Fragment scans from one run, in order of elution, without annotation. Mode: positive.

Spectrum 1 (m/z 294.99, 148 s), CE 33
mass/charge, Int.
223.57, 6
277.70, 100

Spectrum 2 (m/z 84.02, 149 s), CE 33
mass/charge, Int.
83.87, 100

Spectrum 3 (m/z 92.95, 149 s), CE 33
mass/charge, Int.
60.79, 2
74.91, 2
93.05, 100

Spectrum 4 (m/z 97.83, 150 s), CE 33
mass/charge, Int.
54.90, 1
68.90, 1
97.90, 100

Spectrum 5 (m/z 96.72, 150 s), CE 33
mass/charge, Int.
54.94, 1
70.10, 1
96.80, 100

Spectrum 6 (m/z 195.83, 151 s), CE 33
mass/charge, Int.
163.83, 100

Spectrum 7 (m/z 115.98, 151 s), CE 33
mass/charge, Int.
70.01, 2
83.79, 41
86.87, 2
97.05, 7
97.92, 2
115.90, 100

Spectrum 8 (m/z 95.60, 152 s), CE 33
mass/charge, Int.
94.90, 85
95.87, 100

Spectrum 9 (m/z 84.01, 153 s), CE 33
mass/charge, Int.
73.99, 1
83.80, 100

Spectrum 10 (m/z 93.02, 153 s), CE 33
mass/charge, Int.
74.96, 1
92.98, 100

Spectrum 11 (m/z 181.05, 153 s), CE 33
mass/charge, Int.
121.95, 48
132.14, 6
133.03, 65
134.06, 98
135.22, 30
135.94, 47
138.17, 5
148.97, 30
152.99, 15
162.13, 9
163.06, 56
164.07, 100
165.07, 5

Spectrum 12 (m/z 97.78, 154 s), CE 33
mass/charge, Int.
68.92, 1
70.07, 1
97.94, 100

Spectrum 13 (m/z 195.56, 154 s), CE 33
mass/charge, Int.
162.90, 14
163.89, 100
177.01, 6
178.12, 5

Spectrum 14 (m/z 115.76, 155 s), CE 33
mass/charge, Int.
83.82, 100
96.85, 9
115.92, 85

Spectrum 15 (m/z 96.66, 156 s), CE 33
mass/charge, Int.
95.96, 80
96.98, 100

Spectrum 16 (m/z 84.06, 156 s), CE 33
mass/charge, Int.
83.92, 100

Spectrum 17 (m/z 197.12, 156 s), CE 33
mass/charge, Int.
151.10, 5
163.82, 5
179.02, 100

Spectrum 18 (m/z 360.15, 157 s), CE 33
mass/charge, Int.
163.02, 70
179.91, 5
180.91, 100
198.03, 6
325.14, 8

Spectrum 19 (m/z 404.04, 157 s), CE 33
mass/charge, Int.
180.04, 4
207.07, 23
225.04, 100
386.73, 4

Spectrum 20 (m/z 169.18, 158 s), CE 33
mass/charge, Int.
151.04, 100
152.10, 11

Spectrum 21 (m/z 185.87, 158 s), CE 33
mass/charge, Int.
109.91, 100
111.06, 12
139.09, 6
156.90, 14
167.06, 60
168.12, 15
169.07, 91

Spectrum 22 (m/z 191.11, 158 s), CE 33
mass/charge, Int.
118.05, 6
130.28, 5
132.92, 5
161.01, 11
162.06, 5
172.41, 34
173.15, 100
174.20, 23
191.04, 6

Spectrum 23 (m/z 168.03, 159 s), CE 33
mass/charge, Int.
149.18, 4
150.03, 100
150.91, 93

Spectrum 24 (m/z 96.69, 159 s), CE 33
mass/charge, Int.
69.06, 1
96.99, 100

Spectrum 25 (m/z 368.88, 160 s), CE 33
mass/charge, Int.
110.01, 5
184.95, 100

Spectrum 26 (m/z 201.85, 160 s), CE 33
mass/charge, Int.
101.95, 13
127.04, 16
130.07, 10
145.04, 46
155.03, 11
156.16, 40
158.04, 31
159.20, 37
160.13, 17
168.98, 18
171.14, 10
173.03, 20
174.16, 19
175.17, 16
183.08, 81
184.07, 78
185.15, 100
186.19, 11

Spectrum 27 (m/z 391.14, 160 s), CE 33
mass/charge, Int.
206.09, 8
207.09, 100

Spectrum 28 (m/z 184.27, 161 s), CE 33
mass/charge, Int.
108.90, 16
110.01, 100
165.96, 6
166.97, 39

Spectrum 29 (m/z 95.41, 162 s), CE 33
mass/charge, Int.
93.92, 7
94.84, 100
95.87, 98

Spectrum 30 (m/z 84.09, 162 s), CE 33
mass/charge, Int.
54.97, 1
83.82, 100

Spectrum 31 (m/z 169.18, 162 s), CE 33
mass/charge, Int.
141.07, 6
150.02, 23
151.00, 100
151.94, 7

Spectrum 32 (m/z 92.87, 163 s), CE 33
mass/charge, Int.
59.97, 2
72.99, 1
75.06, 1
92.94, 100

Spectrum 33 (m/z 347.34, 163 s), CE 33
mass/charge, Int.
311.32, 10
328.26, 9
329.27, 100
330.26, 26

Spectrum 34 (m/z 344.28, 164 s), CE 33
mass/charge, Int.
327.27, 100

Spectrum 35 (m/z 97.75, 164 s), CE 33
mass/charge, Int.
54.99, 1
68.96, 2
97.87, 100

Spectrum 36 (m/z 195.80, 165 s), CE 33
mass/charge, Int.
163.22, 17
163.93, 100
176.96, 6
178.04, 5

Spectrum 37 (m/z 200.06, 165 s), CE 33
mass/charge, Int.
153.97, 100
182.84, 10

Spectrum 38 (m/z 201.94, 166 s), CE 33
mass/charge, Int.
154.03, 6
155.14, 35
155.98, 100
184.07, 4
185.07, 10

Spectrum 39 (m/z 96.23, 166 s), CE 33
mass/charge, Int.
94.85, 25
95.97, 100

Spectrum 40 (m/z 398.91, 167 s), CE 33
mass/charge, Int.
154.07, 12
200.00, 100

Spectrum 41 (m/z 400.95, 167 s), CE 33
mass/charge, Int.
154.02, 13
155.09, 4
156.11, 6
200.06, 100
201.10, 64
201.98, 39

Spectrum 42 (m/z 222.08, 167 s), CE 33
mass/charge, Int.
83.98, 6
118.90, 5
149.01, 5
159.18, 19
160.91, 26
163.11, 7
175.02, 26
175.93, 7
176.96, 17
178.06, 20
178.89, 8
187.14, 7
190.03, 14
193.21, 16
193.99, 6
202.99, 52
204.11, 100
205.12, 32

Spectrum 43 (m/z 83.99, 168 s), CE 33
mass/charge, Int.
83.89, 100

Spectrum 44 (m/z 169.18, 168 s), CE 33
mass/charge, Int.
140.99, 13
150.10, 31
151.14, 100
152.10, 63

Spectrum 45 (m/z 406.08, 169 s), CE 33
mass/charge, Int.
173.14, 5
175.00, 59
227.12, 7
244.09, 31
245.12, 4
259.19, 4
353.33, 13
374.18, 100
375.21, 11
387.32, 5
388.29, 9

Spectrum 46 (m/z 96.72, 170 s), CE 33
mass/charge, Int.
95.88, 62
96.85, 100

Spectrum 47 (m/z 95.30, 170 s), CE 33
mass/charge, Int.
93.97, 91
94.95, 100

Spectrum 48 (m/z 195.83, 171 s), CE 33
mass/charge, Int.
163.15, 13
163.87, 100
177.11, 5
177.96, 5
181.88, 4

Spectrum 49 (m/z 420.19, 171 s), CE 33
mass/charge, Int.
133.02, 6
145.01, 12
162.88, 7
187.16, 5
205.13, 11
217.11, 11
235.03, 5
241.03, 12
252.93, 14
258.85, 41
270.92, 19
277.03, 16
295.01, 100
402.71, 4

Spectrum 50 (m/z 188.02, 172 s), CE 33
mass/charge, Int.
171.05, 100

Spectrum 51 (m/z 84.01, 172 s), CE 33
mass/charge, Int.
83.06, 3
83.87, 100

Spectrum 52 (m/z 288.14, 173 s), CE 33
mass/charge, Int.
160.83, 7
180.12, 5
216.96, 8
235.15, 14
252.27, 13
252.88, 66
270.85, 100

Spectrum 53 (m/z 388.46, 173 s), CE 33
mass/charge, Int.
327.36, 7
371.27, 100

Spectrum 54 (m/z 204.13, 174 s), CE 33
mass/charge, Int.
187.02, 100

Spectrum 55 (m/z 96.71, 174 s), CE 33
mass/charge, Int.
54.92, 1
96.92, 100

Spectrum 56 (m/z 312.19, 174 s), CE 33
mass/charge, Int.
162.87, 9
294.26, 15
294.98, 100

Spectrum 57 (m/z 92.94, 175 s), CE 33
mass/charge, Int.
61.07, 2
74.90, 1
92.92, 100

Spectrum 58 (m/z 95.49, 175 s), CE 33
mass/charge, Int.
94.94, 85
95.96, 100

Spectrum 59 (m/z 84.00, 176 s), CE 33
mass/charge, Int.
83.86, 100

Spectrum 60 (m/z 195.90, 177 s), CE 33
mass/charge, Int.
162.89, 6
163.89, 100
178.09, 4

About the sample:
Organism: Nicotiana tabacum
Material: leaf
Strain: White Burley
Method: LC-MS positive ion mode, Thermo LTQ
Project: M-CMV infected Nicotiana tabacum
